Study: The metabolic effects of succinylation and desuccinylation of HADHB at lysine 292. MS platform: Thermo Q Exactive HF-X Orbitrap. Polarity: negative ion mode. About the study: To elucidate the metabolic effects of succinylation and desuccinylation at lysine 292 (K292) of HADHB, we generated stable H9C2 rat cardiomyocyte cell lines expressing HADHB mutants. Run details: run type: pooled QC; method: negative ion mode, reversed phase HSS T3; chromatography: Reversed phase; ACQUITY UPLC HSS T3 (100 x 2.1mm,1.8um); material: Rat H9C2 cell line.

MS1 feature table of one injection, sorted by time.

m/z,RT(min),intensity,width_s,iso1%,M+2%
164.0168,5.10,1.8e6,4,-,-
85.0283,5.10,7.9e5,77,-,-
191.0708,5.10,6.7e5,8,-,-
474.2268,5.10,4.8e5,6,-,-
348.1447,5.11,2.8e6,4,-,-
306.0770,5.11,2.7e6,73,-,-
634.2602,5.11,8.1e5,4,-,-
502.1118,5.11,7.6e5,6,-,-
525.2452,5.11,7.5e5,3,-,-
345.1491,5.11,6.5e5,7,-,-
154.9895,5.12,2.7e6,4,-,-
250.1439,5.12,9.9e5,77,-,-
213.1855,5.12,6.1e5,57,-,-
253.0532,5.12,5.8e5,3,-,-
152.0017,5.12,4.6e5,4,-,-
139.0753,5.14,1.7e6,5,-,-
244.1006,5.14,4.8e5,18,-,-
158.1257,5.14,4.5e5,27,-,-
149.0596,5.15,5.3e6,5,9,-
514.2814,5.16,1.8e6,12,-,-
265.1077,5.16,9.4e5,6,-,-
564.2579,5.16,5.8e5,19,-,-
151.0755,5.16,5.4e5,10,-,-
184.0609,5.16,4.9e5,11,-,-
180.9888,5.16,4.9e5,56,-,-
379.0426,5.16,4.7e5,5,-,-
236.9699,5.17,1.7e6,62,-,-
362.1611,5.17,1.3e6,4,-,-
509.2901,5.17,8.5e5,18,-,-
570.1966,5.17,7.7e5,9,-,-
254.0302,5.17,7.6e5,4,-,-
415.0653,5.17,6.5e5,5,-,-
257.1755,5.17,6.3e5,13,-,-
313.1115,5.17,6.2e5,11,-,-
161.0358,5.17,6.0e5,6,-,-
144.0291,5.17,5.0e5,67,-,-
263.1279,5.17,4.8e5,6,-,-
223.0972,5.17,4.5e5,5,-,-
324.1789,5.19,3.9e6,5,18,-
340.1526,5.19,3.9e6,4,13,-
300.1348,5.19,2.8e6,4,-,-
225.1484,5.19,2.7e6,5,-,-
264.1572,5.19,2.6e6,5,15,-
362.1351,5.19,1.3e6,5,-,-
305.1713,5.19,8.2e5,5,-,-
157.0498,5.19,7.4e5,67,-,-
243.1575,5.19,6.5e5,8,-,-
203.0736,5.19,5.3e5,5,-,-
243.1605,5.19,5.2e5,8,-,-
247.0970,5.20,1.1e6,5,-,-
273.1710,5.20,8.8e5,5,-,-
98.0237,5.20,6.9e5,63,-,-
119.0490,5.20,5.4e5,5,-,-
235.1337,5.20,5.1e5,11,-,-
417.2114,5.20,4.8e5,6,-,-
205.0866,5.20,4.7e5,11,-,-
130.0805,5.20,4.6e5,14,-,-
283.1545,5.21,1.4e6,5,-,-
590.1997,5.21,1.1e6,8,-,-
336.1271,5.21,8.0e5,7,-,-
379.1329,5.21,6.6e5,4,-,-
297.1702,5.21,4.8e5,7,-,-
638.1873,5.21,4.6e5,8,-,-
201.1487,5.22,3.3e6,5,-,-
317.1592,5.22,5.9e5,3,-,-
110.0236,5.22,5.6e5,23,-,-
273.4742,5.22,5.5e5,32,-,-
271.1547,5.22,5.0e5,33,-,-
401.0855,5.24,4.1e6,4,25,-
450.1719,5.24,2.9e6,4,-,-
271.1180,5.24,1.2e6,8,-,-
257.1391,5.24,8.6e5,7,-,-
255.0693,5.24,6.0e5,4,-,-
221.1179,5.25,6.9e5,8,-,-
157.0124,5.25,5.2e5,11,-,-
196.0602,5.25,5.2e5,5,-,-
597.3052,5.25,4.5e5,6,-,-
282.2514,5.25,4.3e5,23,-,-
227.1288,5.26,4.5e6,6,14,-
219.0657,5.26,1.1e6,5,-,-
183.1381,5.26,9.9e5,7,-,-
329.2322,5.27,2.8e6,9,-,-
224.0277,5.27,2.6e6,5,-,-
255.0545,5.27,1.6e6,5,-,-
165.0545,5.27,1.5e6,8,-,-
225.0247,5.27,1.4e6,4,-,-
292.1589,5.27,1.4e6,4,-,-
166.0863,5.27,8.7e5,5,-,-
146.9649,5.27,6.8e5,25,-,-
410.1639,5.27,5.4e5,10,-,-
241.0379,5.27,4.4e5,4,-,-
241.1079,5.29,1.1e6,5,-,-
556.2152,5.30,3.9e6,4,-,-
267.1601,5.30,2.7e6,5,-,-
290.1961,5.30,1.7e6,4,-,-
207.0655,5.30,9.1e5,5,-,-
378.9924,5.30,6.9e5,12,-,-
153.1275,5.30,4.8e5,4,-,-
596.2487,5.30,4.6e5,8,-,-
231.0634,5.31,4.5e6,4,-,-
171.9794,5.31,2.4e6,5,-,-
338.1788,5.31,2.1e6,10,32,-
301.0051,5.31,1.7e6,5,33,-
344.1889,5.31,9.8e5,7,-,-
207.0190,5.31,8.5e5,4,-,-
309.1008,5.31,7.4e5,19,-,-
173.9772,5.31,6.4e5,5,-,-
330.2359,5.31,5.6e5,9,-,-
716.2674,5.31,4.9e5,5,-,-
267.1229,5.32,1.1e6,5,-,-
336.9822,5.32,5.9e5,5,-,-
140.0344,5.32,4.7e5,43,-,-
287.1496,5.32,4.3e5,9,-,-
253.1069,5.32,4.3e5,7,-,-
548.2056,5.34,1.4e6,5,-,-
127.1118,5.34,9.4e5,7,-,-
443.1701,5.34,7.3e5,4,-,-
121.0383,5.34,6.6e5,64,-,-
133.0132,5.34,5.1e5,54,-,-
136.8616,5.34,5.1e5,19,-,-
223.0972,5.34,5.0e5,7,-,-
373.1795,5.34,4.9e5,6,-,-
191.1073,5.34,4.8e5,10,-,-
187.1334,5.35,4.0e6,5,-,-
285.1263,5.35,2.2e6,14,-,-
245.0787,5.35,2.1e6,4,-,-
195.8099,5.35,2.0e6,41,-,-
197.8076,5.35,1.8e6,47,-,-
265.1095,5.35,1.4e6,8,-,-
251.0946,5.35,1.3e6,7,-,-
199.8042,5.35,1.2e6,9,-,-
326.1412,5.35,9.3e5,12,-,-
119.0853,5.35,9.0e5,4,-,-
159.0444,5.35,7.6e5,5,-,-
285.2711,5.35,5.1e5,9,-,-
212.9103,5.35,4.4e5,29,-,-
522.1960,5.36,5.6e6,4,29,-
239.1285,5.36,2.0e6,11,-,-
247.0971,5.36,1.2e6,4,-,-
160.9558,5.36,7.0e5,6,-,-
687.5379,5.36,5.9e5,8,-,-
209.0667,5.36,5.3e5,19,-,-
280.9825,5.36,4.4e5,12,-,-
291.1243,5.37,5.2e6,5,19,-
207.1386,5.37,3.0e6,5,-,-
488.2444,5.37,2.0e6,7,24,-
261.1133,5.37,1.8e6,4,-,-
195.1383,5.37,6.8e5,11,-,-
220.9588,5.37,6.2e5,5,-,-
654.7639,5.37,5.2e5,8,-,-
304.1549,5.39,2.6e6,4,-,-
179.0699,5.39,1.3e6,8,-,-
217.1436,5.39,9.3e5,5,-,-
215.1067,5.39,7.7e5,5,-,-
233.1172,5.39,5.3e5,6,-,-
373.1300,5.39,4.6e5,11,-,-
160.0607,5.39,4.3e5,5,-,-
338.0473,5.40,4.5e6,5,-,-
272.0885,5.40,2.9e6,5,-,-
235.1444,5.40,1.5e6,10,-,-
254.1758,5.40,1.1e6,5,-,-
141.0702,5.40,1.0e6,4,-,-
423.2643,5.40,9.1e5,9,-,-
304.0608,5.40,8.4e5,5,-,-
394.1319,5.40,7.0e5,6,-,-
273.1281,5.40,6.4e5,16,-,-
223.0172,5.40,5.1e5,3,-,-
136.0987,5.40,5.0e5,18,-,-
298.9932,5.41,2.3e6,3,-,-
257.2390,5.41,4.8e5,7,-,-
307.1116,5.41,4.8e5,23,-,-
269.1400,5.42,2.3e6,5,-,-
277.1445,5.42,1.1e6,7,-,-
179.1068,5.42,8.1e5,5,-,-
846.6247,5.42,5.9e5,7,-,-
225.0249,5.42,4.8e5,5,-,-
459.2411,5.42,4.4e5,7,-,-
340.1576,5.44,1.5e6,4,-,-
209.0843,5.44,1.4e6,7,-,-
309.1703,5.44,5.2e5,18,-,-
255.0547,5.44,5.0e5,4,-,-
135.0804,5.45,5.0e6,4,13,-
210.9300,5.45,1.0e6,68,-,-
431.2271,5.45,8.9e5,4,-,-
320.1852,5.45,7.7e5,3,-,-
285.0256,5.45,6.3e5,3,-,-
212.9270,5.45,5.9e5,56,-,-
177.9122,5.45,5.8e5,47,-,-
163.1116,5.45,5.2e5,13,-,-
138.1336,5.45,4.4e5,32,-,-
297.4430,5.45,4.3e5,7,-,-
297.1705,5.46,5.6e5,22,-,-
255.8217,5.46,4.3e5,11,-,-
447.2810,5.47,4.9e6,4,39,37
509.2839,5.47,2.4e6,4,44,-
471.3246,5.47,2.1e6,4,44,-
493.3099,5.47,1.9e6,4,41,-
443.1692,5.47,1.2e6,4,-,-
234.1119,5.47,9.5e5,4,-,-
469.2618,5.47,8.5e5,2,-,-
